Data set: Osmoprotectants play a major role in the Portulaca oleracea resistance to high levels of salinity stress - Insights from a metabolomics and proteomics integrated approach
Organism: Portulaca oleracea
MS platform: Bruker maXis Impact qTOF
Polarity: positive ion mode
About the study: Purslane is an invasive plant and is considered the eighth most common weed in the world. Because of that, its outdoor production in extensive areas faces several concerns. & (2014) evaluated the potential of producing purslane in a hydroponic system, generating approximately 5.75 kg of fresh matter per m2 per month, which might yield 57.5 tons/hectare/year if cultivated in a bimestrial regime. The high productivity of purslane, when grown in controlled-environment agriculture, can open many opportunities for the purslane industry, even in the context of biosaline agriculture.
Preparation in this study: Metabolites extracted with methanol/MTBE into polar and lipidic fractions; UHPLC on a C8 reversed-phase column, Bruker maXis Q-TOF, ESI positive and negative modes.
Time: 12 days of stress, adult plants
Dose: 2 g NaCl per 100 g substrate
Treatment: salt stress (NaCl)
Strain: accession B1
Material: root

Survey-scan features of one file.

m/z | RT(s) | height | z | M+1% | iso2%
604.4 | 935 | 1.3e3 | - | - | -
242.2 | 935 | 1.7e3 | - | - | -
150.1 | 936 | 1.6e3 | - | - | -
397.3 | 936 | 1.4e3 | - | - | -
585.4 | 936 | 1.3e3 | - | - | -
307.2 | 937 | 1.8e3 | - | - | -
537.9 | 937 | 1.5e3 | - | - | -
385.2 | 938 | 2.5e3 | - | - | -
517.4 | 938 | 1.4e3 | - | - | -
551.9 | 938 | 1.8e3 | - | - | -
788.5 | 938 | 1.6e3 | - | - | -
636.0 | 938 | 2.2e3 | - | - | -
226.2 | 938 | 1.4e3 | - | - | -
560.4 | 938 | 1.4e3 | - | - | -
239.1 | 938 | 1.4e3 | - | - | -
113.1 | 939 | 2.0e3 | - | - | -
111.1 | 939 | 2.6e3 | - | - | -
150.1 | 939 | 1.7e3 | - | - | -
523.6 | 939 | 1.6e3 | - | - | -
424.4 | 939 | 1.4e3 | - | - | -
516.4 | 939 | 1.2e3 | - | - | -
551.9 | 940 | 2.0e3 | - | - | -
162.0 | 940 | 1.3e3 | - | - | -
473.3 | 940 | 1.9e3 | - | - | -
344.3 | 940 | 1.5e3 | - | - | -
549.4 | 940 | 1.3e3 | - | - | -
679.4 | 940 | 1.4e3 | - | - | -
515.9 | 941 | 1.5e3 | - | - | -
694.4 | 941 | 2.3e3 | - | - | -
263.2 | 941 | 1.8e3 | - | - | -
98.5 | 942 | 1.7e3 | - | - | -
655.3 | 942 | 1.9e3 | - | - | -
664.5 | 942 | 1.6e3 | - | - | -
141.1 | 942 | 1.6e3 | - | - | -
493.9 | 943 | 1.5e3 | - | - | -
611.3 | 943 | 2.4e3 | - | - | -
644.5 | 943 | 2.0e3 | - | - | -
659.5 | 943 | 1.6e3 | - | - | -
529.9 | 944 | 2.5e3 | - | - | -
638.4 | 944 | 2.0e3 | - | - | -
100.1 | 944 | 2.3e3 | - | - | -
421.3 | 944 | 2.1e3 | - | - | -
563.3 | 944 | 1.8e3 | - | - | -
605.4 | 944 | 1.9e3 | - | - | -
150.1 | 944 | 1.7e3 | - | - | -
518.3 | 945 | 2.0e3 | - | - | -
530.4 | 945 | 2.1e3 | - | - | -
561.4 | 945 | 2.0e3 | - | - | -
106.0 | 945 | 1.5e3 | - | - | -
546.4 | 945 | 1.5e3 | - | - | -
527.4 | 946 | 2.1e3 | - | - | -
323.1 | 946 | 2.0e3 | - | - | -
134.0 | 946 | 1.8e3 | - | - | -
533.3 | 946 | 1.7e3 | - | - | -
664.5 | 946 | 1.5e3 | - | - | -
781.1 | 946 | 1.2e3 | - | - | -
480.2 | 947 | 1.6e3 | - | - | -
393.3 | 947 | 1.4e3 | - | - | -
435.2 | 947 | 2.1e3 | - | - | -
488.4 | 947 | 2.1e3 | - | - | -
349.2 | 947 | 1.6e3 | - | - | -
89.0 | 947 | 1.7e3 | - | - | -
447.3 | 947 | 1.5e3 | - | - | -
489.3 | 948 | 2.3e3 | - | - | -
585.4 | 948 | 2.0e3 | - | - | -
107.1 | 948 | 1.8e3 | - | - | -
569.4 | 948 | 1.9e3 | - | - | -
451.4 | 948 | 1.8e3 | - | - | -
445.3 | 948 | 2.1e3 | - | - | -
100.1 | 948 | 1.4e3 | - | - | -
746.6 | 948 | 1.3e3 | - | - | -
169.0 | 948 | 1.2e3 | - | - | -
488.4 | 949 | 2.4e3 | - | - | -
408.3 | 949 | 1.7e3 | - | - | -
548.4 | 949 | 1.5e3 | - | - | -
401.3 | 949 | 2.6e3 | - | - | -
81.0 | 949 | 1.3e3 | - | - | -
91.0 | 949 | 1.2e3 | - | - | -
106.0 | 949 | 1.7e3 | - | - | -
403.2 | 950 | 2.0e3 | - | - | -
160.0 | 950 | 1.2e3 | - | - | -
100.5 | 950 | 1.4e3 | - | - | -
620.4 | 951 | 1.3e3 | - | - | -
439.4 | 951 | 1.3e3 | - | - | -
370.3 | 951 | 1.8e3 | - | - | -
393.3 | 951 | 1.6e3 | - | - | -
664.5 | 951 | 1.4e3 | - | - | -
590.4 | 951 | 1.3e3 | - | - | -
702.5 | 951 | 2.4e3 | - | - | -
283.2 | 951 | 1.6e3 | - | - | -
371.3 | 951 | 1.5e3 | - | - | -
494.6 | 951 | 1.4e3 | - | - | -
100.1 | 952 | 1.6e3 | - | - | -
383.3 | 952 | 1.3e3 | - | - | -
523.6 | 952 | 1.7e3 | - | - | -
663.5 | 952 | 2.7e3 | - | - | -
96.0 | 953 | 2.3e3 | - | - | -
268.3 | 953 | 1.6e3 | - | - | -
591.4 | 953 | 2.7e3 | - | - | -
485.9 | 953 | 2.0e3 | - | - | -
707.5 | 953 | 1.6e3 | - | - | -
84.1 | 953 | 1.3e3 | - | - | -
427.2 | 953 | 1.6e3 | - | - | -
637.3 | 954 | 2.1e3 | - | - | -
679.4 | 954 | 2.1e3 | - | - | -
162.0 | 954 | 1.3e3 | - | - | -
548.4 | 955 | 1.6e3 | - | - | -
98.0 | 955 | 2.0e3 | - | - | -
245.1 | 955 | 1.5e3 | - | - | -
503.3 | 956 | 2.5e3 | - | - | -
532.4 | 956 | 2.1e3 | - | - | -
98.5 | 956 | 1.4e3 | - | - | -
465.4 | 956 | 2.4e3 | - | - | -
371.2 | 956 | 2.4e3 | - | - | -
473.3 | 956 | 1.4e3 | - | - | -
91.0 | 956 | 1.3e3 | - | - | -
435.3 | 956 | 1.1e3 | - | - | -
628.5 | 957 | 1.4e3 | - | - | -
385.3 | 958 | 2.3e3 | - | - | -
245.2 | 958 | 1.6e3 | - | - | -
752.0 | 958 | 1.5e3 | - | - | -
371.2 | 958 | 2.5e3 | - | - | -
383.3 | 958 | 1.4e3 | - | - | -
551.6 | 958 | 1.9e3 | - | - | -
327.2 | 958 | 1.3e3 | - | - | -
523.6 | 958 | 1.2e3 | - | - | -
582.4 | 959 | 1.6e3 | - | - | -
584.5 | 959 | 1.5e3 | - | - | -
439.4 | 959 | 1.9e3 | - | - | -
664.5 | 959 | 1.4e3 | - | - | -
245.2 | 960 | 1.8e3 | - | - | -
647.4 | 960 | 1.7e3 | - | - | -
548.4 | 960 | 1.4e3 | - | - | -
679.4 | 960 | 1.2e3 | - | - | -
371.2 | 960 | 2.3e3 | - | - | -
393.3 | 960 | 1.8e3 | - | - | -
422.4 | 960 | 1.5e3 | - | - | -
780.6 | 960 | 1.5e3 | - | - | -
106.0 | 960 | 1.4e3 | - | - | -
642.5 | 960 | 2.0e3 | - | - | -
700.6 | 960 | 1.4e3 | - | - | -
603.4 | 961 | 2.0e3 | - | - | -
96.0 | 961 | 1.9e3 | - | - | -
147.0 | 962 | 1.3e3 | - | - | -
559.4 | 962 | 2.5e3 | - | - | -
580.4 | 962 | 2.2e3 | - | - | -
754.0 | 962 | 1.4e3 | - | - | -
619.4 | 962 | 2.4e3 | - | - | -
577.9 | 962 | 2.0e3 | - | - | -
459.3 | 963 | 2.2e3 | - | - | -
385.3 | 963 | 2.1e3 | - | - | -
393.3 | 963 | 2.1e3 | - | - | -
540.4 | 963 | 2.0e3 | - | - | -
663.5 | 963 | 2.0e3 | - | - | -
515.4 | 963 | 1.8e3 | - | - | -
98.5 | 963 | 1.7e3 | - | - | -
471.3 | 963 | 1.3e3 | - | - | -
664.5 | 964 | 1.4e3 | - | - | -
422.4 | 964 | 1.3e3 | - | - | -
283.2 | 964 | 1.6e3 | - | - | -
780.6 | 964 | 1.3e3 | - | - | -
407.3 | 964 | 1.1e3 | - | - | -
239.1 | 965 | 2.1e3 | - | - | -
150.1 | 965 | 1.9e3 | - | - | -
594.9 | 965 | 1.5e3 | - | - | -
656.5 | 965 | 1.5e3 | - | - | -
545.4 | 965 | 1.6e3 | - | - | -
465.4 | 965 | 1.5e3 | - | - | -
752.0 | 965 | 1.4e3 | - | - | -
385.3 | 966 | 1.7e3 | - | - | -
427.2 | 966 | 1.6e3 | - | - | -
754.5 | 966 | 1.5e3 | - | - | -
584.5 | 966 | 1.2e3 | - | - | -
612.5 | 966 | 1.9e3 | - | - | -
289.1 | 966 | 1.1e3 | - | - | -
371.3 | 967 | 2.2e3 | - | - | -
694.5 | 967 | 1.3e3 | - | - | -
494.6 | 967 | 1.9e3 | - | - | -
532.4 | 967 | 1.3e3 | - | - | -
96.0 | 968 | 1.9e3 | - | - | -
415.3 | 968 | 2.5e3 | - | - | -
81.0 | 968 | 1.2e3 | - | - | -
496.4 | 969 | 1.6e3 | - | - | -
327.2 | 969 | 1.3e3 | - | - | -
301.1 | 969 | 2.0e3 | - | - | -
469.3 | 969 | 1.9e3 | - | - | -
664.5 | 969 | 1.3e3 | - | - | -
590.4 | 969 | 1.2e3 | - | - | -
378.3 | 970 | 2.6e3 | - | - | -
393.3 | 970 | 1.8e3 | - | - | -
725.5 | 970 | 2.1e3 | - | - | -
250.2 | 970 | 2.0e3 | - | - | -
568.5 | 970 | 1.7e3 | - | - | -
619.4 | 970 | 1.6e3 | - | - | -
697.0 | 970 | 1.2e3 | - | - | -
501.4 | 971 | 1.4e3 | - | - | -
385.2 | 971 | 1.9e3 | - | - | -
100.1 | 971 | 1.4e3 | - | - | -
523.6 | 971 | 1.3e3 | - | - | -
147.0 | 971 | 1.3e3 | - | - | -
